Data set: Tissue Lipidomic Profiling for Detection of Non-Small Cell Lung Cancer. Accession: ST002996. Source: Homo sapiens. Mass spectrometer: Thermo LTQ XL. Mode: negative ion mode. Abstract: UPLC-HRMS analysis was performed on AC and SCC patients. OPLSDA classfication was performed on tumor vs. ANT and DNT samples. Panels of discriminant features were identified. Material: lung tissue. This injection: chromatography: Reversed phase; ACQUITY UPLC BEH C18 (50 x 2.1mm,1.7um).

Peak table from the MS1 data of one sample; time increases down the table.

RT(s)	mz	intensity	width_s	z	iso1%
434	184.0139	4.6e4	17	-	-
434	152.0086	4.2e4	5	-	-
435	869.5533	9.9e4	13	-	-
435	192.0217	8.8e4	43	-	-
435	367.2633	7.2e4	37	-	-
435	554.4773	5.8e4	9	-	-
435	149.0454	5.2e4	14	-	-
436	293.1751	2.1e5	61	-	-
436	207.9988	1.0e5	22	-	-
436	746.5715	4.7e4	10	-	-
436	136.8615	3.3e4	14	-	-
437	847.5313	6.3e4	18	-	-
437	113.0227	5.1e4	28	-	-
439	132.8662	9.8e4	14	-	-
439	265.1472	6.4e4	16	-	-
439	234.0146	6.3e4	27	-	-
439	150.0010	3.3e4	9	-	-
440	141.0191	6.8e4	67	-	-
440	185.0806	6.5e4	22	-	-
440	423.3269	4.5e4	7	-	-
441	763.5964	2.1e5	15	1	42
441	177.0040	8.1e4	25	-	-
441	134.0457	4.8e4	16	-	-
441	228.0152	4.5e4	13	-	-
442	906.6198	2.3e5	23	1	61
442	790.4991	1.1e5	14	-	-
442	159.0297	7.0e4	17	-	-
442	140.0103	5.7e4	27	-	-
442	783.5177	5.4e4	17	-	-
442	171.0650	4.5e4	22	-	-
443	129.0177	1.1e5	16	-	-
443	242.1752	7.4e4	18	-	-
443	179.0548	6.8e4	27	-	-
443	187.1329	6.7e4	16	-	-
443	180.8801	4.5e4	9	-	-
444	180.6293	1.0e5	21	-	-
444	126.9034	9.9e4	17	-	-
444	145.6282	9.5e4	10	-	-
444	570.5083	8.5e4	13	-	-
444	131.0333	7.8e4	28	-	-
